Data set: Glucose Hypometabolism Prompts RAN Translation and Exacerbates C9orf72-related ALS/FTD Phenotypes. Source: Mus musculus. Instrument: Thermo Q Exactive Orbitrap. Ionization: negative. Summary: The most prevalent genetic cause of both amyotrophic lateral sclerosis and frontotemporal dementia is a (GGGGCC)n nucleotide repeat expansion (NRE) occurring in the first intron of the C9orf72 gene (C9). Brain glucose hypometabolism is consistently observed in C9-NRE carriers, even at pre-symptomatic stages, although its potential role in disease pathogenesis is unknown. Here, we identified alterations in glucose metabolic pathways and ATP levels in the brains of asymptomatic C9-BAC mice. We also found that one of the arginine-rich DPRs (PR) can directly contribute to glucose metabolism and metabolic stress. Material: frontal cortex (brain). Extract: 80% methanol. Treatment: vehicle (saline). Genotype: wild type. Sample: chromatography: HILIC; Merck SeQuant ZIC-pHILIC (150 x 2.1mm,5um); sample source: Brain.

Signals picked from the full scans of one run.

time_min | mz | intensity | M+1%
6.11 | 135.024 | 4.5e4 | -
6.11 | 190.965 | 3.9e4 | -
6.11 | 190.077 | 3.7e4 | -
6.15 | 152.986 | 1.6e5 | -
6.15 | 135.025 | 1.2e5 | -
6.15 | 119.039 | 4.4e4 | -
6.17 | 114.936 | 8.4e4 | -
6.17 | 134.991 | 6.4e4 | -
6.17 | 145.025 | 2.9e4 | -
6.17 | 195.052 | 2.6e4 | -
6.17 | 513.129 | 2.5e4 | -
6.17 | 112.922 | 2.4e4 | -
6.17 | 315.034 | 2.3e4 | -
6.19 | 346.119 | 5.2e4 | -
6.19 | 112.988 | 3.7e4 | -
6.19 | 119.030 | 3.5e4 | -
6.19 | 135.021 | 2.9e4 | -
6.21 | 220.009 | 1.2e5 | -
6.21 | 192.990 | 8.9e4 | -
6.21 | 451.072 | 7.0e4 | -
6.21 | 194.987 | 3.3e4 | -
6.21 | 223.076 | 3.1e4 | -
6.21 | 198.027 | 2.7e4 | -
6.21 | 504.139 | 2.6e4 | -
6.21 | 351.010 | 2.3e4 | -
6.23 | 102.019 | 3.7e5 | -
6.23 | 171.008 | 2.0e5 | 8
6.23 | 309.025 | 1.5e5 | 10
6.23 | 217.119 | 1.1e5 | -
6.23 | 533.075 | 7.8e4 | 29
6.23 | 202.053 | 4.2e4 | -
6.23 | 369.038 | 3.6e4 | -
6.23 | 92.025 | 3.3e4 | -
6.23 | 436.103 | 3.0e4 | -
6.25 | 271.070 | 1.7e5 | 17
6.25 | 234.956 | 4.7e4 | -
6.25 | 293.997 | 3.9e4 | -
6.25 | 451.041 | 3.2e4 | -
6.25 | 412.970 | 3.1e4 | -
6.25 | 251.003 | 2.8e4 | -
6.25 | 359.046 | 2.3e4 | -
6.25 | 277.043 | 2.3e4 | -
6.25 | 308.996 | 2.3e4 | -
6.27 | 116.035 | 2.4e5 | -
6.27 | 135.027 | 1.4e5 | -
6.27 | 391.029 | 5.4e4 | -
6.27 | 294.048 | 3.7e4 | -
6.27 | 279.995 | 2.6e4 | -
6.27 | 278.114 | 2.3e4 | -
6.27 | 549.049 | 2.2e4 | -
6.29 | 397.036 | 6.2e4 | -
6.31 | 299.037 | 2.6e5 | -
6.31 | 457.058 | 8.4e4 | 17
6.31 | 135.074 | 6.8e4 | -
6.31 | 309.047 | 4.2e4 | -
6.31 | 276.931 | 4.1e4 | -
6.31 | 315.011 | 3.4e4 | -
6.31 | 233.008 | 3.1e4 | -
6.31 | 473.031 | 2.5e4 | -
6.34 | 134.895 | 8.1e4 | -
6.34 | 157.013 | 5.1e4 | -
6.34 | 125.900 | 5.0e4 | -
6.34 | 258.921 | 3.5e4 | -
6.34 | 172.061 | 2.8e4 | -
6.34 | 198.954 | 2.7e4 | -
6.34 | 136.891 | 2.4e4 | -
6.36 | 212.002 | 2.8e5 | 10
6.36 | 321.019 | 1.0e5 | -
6.36 | 98.967 | 9.3e4 | -
6.36 | 183.006 | 2.7e4 | -
6.36 | 226.083 | 2.6e4 | -
6.36 | 239.016 | 2.5e4 | -
6.36 | 286.104 | 2.5e4 | -
6.36 | 119.046 | 2.4e4 | -
6.38 | 96.970 | 2.6e5 | -
6.38 | 168.836 | 6.5e4 | -
6.38 | 132.868 | 3.2e4 | -
6.38 | 300.041 | 2.8e4 | -
6.38 | 403.022 | 2.5e4 | -
6.38 | 336.993 | 2.4e4 | -
6.40 | 170.833 | 1.0e5 | -
6.40 | 172.830 | 5.4e4 | -
6.40 | 304.097 | 2.8e4 | -
6.40 | 219.014 | 2.4e4 | -
6.42 | 220.065 | 7.6e4 | -
6.42 | 204.065 | 2.8e4 | -
6.44 | 322.092 | 5.8e4 | -
6.44 | 263.012 | 2.3e4 | -
6.47 | 117.056 | 2.1e5 | 5
6.47 | 187.109 | 5.3e4 | -
6.47 | 300.110 | 3.8e4 | -
6.49 | 115.040 | 3.5e5 | 6
6.49 | 147.045 | 1.1e5 | -
6.49 | 229.048 | 6.0e4 | -
6.49 | 204.970 | 2.6e4 | -
6.49 | 164.015 | 2.4e4 | -
6.51 | 162.023 | 1.9e5 | 7
6.51 | 193.071 | 8.3e4 | -
6.51 | 148.906 | 7.8e4 | -
6.51 | 164.064 | 5.6e4 | -
6.51 | 246.981 | 4.1e4 | -
6.51 | 178.880 | 2.4e4 | -
6.53 | 146.908 | 1.8e5 | -
6.53 | 358.150 | 3.3e4 | -
6.53 | 352.104 | 3.1e4 | -
6.53 | 188.093 | 2.4e4 | -
6.55 | 223.020 | 9.3e4 | -
6.55 | 351.132 | 7.2e4 | 26
6.55 | 181.009 | 6.1e4 | -
6.55 | 213.017 | 5.6e4 | -
6.55 | 167.046 | 3.9e4 | -
6.55 | 328.078 | 3.6e4 | -
6.55 | 305.023 | 3.0e4 | -
6.55 | 128.031 | 2.5e4 | -
6.57 | 246.074 | 2.2e5 | 15
6.57 | 260.059 | 4.7e4 | -
6.57 | 338.088 | 4.4e4 | -
6.57 | 340.924 | 3.7e4 | -
6.57 | 356.098 | 3.5e4 | -
6.57 | 165.069 | 3.2e4 | -
6.59 | 158.046 | 1.9e5 | 7
6.59 | 114.936 | 8.3e4 | -
6.59 | 135.066 | 6.9e4 | -
6.59 | 252.087 | 4.3e4 | -
6.59 | 179.035 | 3.7e4 | -
6.59 | 195.087 | 3.6e4 | -
6.62 | 159.030 | 4.1e4 | -
6.64 | 338.037 | 8.4e4 | -
6.68 | 128.039 | 5.9e4 | -
6.68 | 128.041 | 3.0e4 | -
6.70 | 208.934 | 1.5e5 | -
6.70 | 368.168 | 8.3e4 | -
6.70 | 130.082 | 7.1e4 | -
6.70 | 210.931 | 5.0e4 | -
6.70 | 222.077 | 3.8e4 | -
6.70 | 317.148 | 2.6e4 | -
6.70 | 201.088 | 2.5e4 | -
6.70 | 130.079 | 2.4e4 | -
6.72 | 202.108 | 1.5e5 | 12
6.72 | 262.129 | 1.0e5 | 17
6.72 | 235.953 | 1.0e5 | -
6.72 | 130.082 | 9.0e4 | -
6.72 | 344.132 | 6.8e4 | -
6.72 | 218.139 | 5.4e4 | -
6.72 | 299.006 | 3.4e4 | -
6.72 | 171.077 | 2.8e4 | -
6.74 | 239.066 | 3.1e5 | 7
6.74 | 158.118 | 2.9e5 | 9
6.74 | 263.111 | 2.3e5 | 8
6.74 | 266.085 | 1.8e5 | -
6.74 | 334.184 | 1.1e5 | -
6.74 | 304.052 | 7.6e4 | -
6.74 | 203.090 | 6.9e4 | -
6.74 | 121.039 | 5.3e4 | -
6.74 | 184.061 | 3.5e4 | -
6.74 | 283.164 | 3.4e4 | -
6.74 | 143.057 | 2.6e4 | -
6.74 | 253.019 | 2.4e4 | -
6.74 | 426.135 | 2.3e4 | -
6.76 | 226.075 | 5.9e4 | -
6.76 | 170.833 | 4.1e4 | -
6.76 | 304.104 | 3.2e4 | -
6.76 | 141.011 | 2.7e4 | -
6.76 | 322.114 | 2.7e4 | -
6.76 | 172.830 | 2.5e4 | -
6.78 | 212.090 | 1.8e5 | 12
6.80 | 130.091 | 8.8e4 | -
6.80 | 154.947 | 3.4e4 | -
6.82 | 362.999 | 3.5e4 | -
6.82 | 141.023 | 2.7e4 | -
6.82 | 174.954 | 2.6e4 | -
6.84 | 191.029 | 2.8e4 | -
6.84 | 470.189 | 2.3e4 | -
6.87 | 160.061 | 9.9e4 | -
6.87 | 215.103 | 9.6e4 | -
6.87 | 381.060 | 6.6e4 | -
6.87 | 325.107 | 6.4e4 | -
6.87 | 471.170 | 2.3e4 | -
6.89 | 118.918 | 2.6e5 | -
6.89 | 431.079 | 1.1e5 | 19
6.89 | 363.050 | 4.3e4 | -
6.89 | 425.112 | 3.9e4 | -
6.89 | 457.114 | 3.9e4 | -
6.89 | 125.900 | 3.8e4 | -
6.89 | 218.012 | 2.3e4 | -
6.89 | 324.039 | 2.3e4 | -
6.91 | 150.019 | 3.3e4 | -
6.91 | 449.024 | 3.0e4 | -
6.93 | 122.025 | 1.3e5 | -
6.93 | 119.039 | 3.8e4 | -
6.93 | 143.046 | 3.7e4 | -
6.93 | 289.055 | 2.4e4 | -
6.95 | 176.093 | 1.4e5 | -
6.95 | 180.033 | 1.3e5 | -
6.95 | 175.061 | 6.4e4 | -
6.95 | 151.007 | 4.9e4 | -
6.95 | 128.072 | 4.9e4 | -
6.95 | 240.969 | 4.2e4 | -
6.95 | 208.028 | 3.4e4 | -
6.95 | 467.086 | 3.1e4 | -
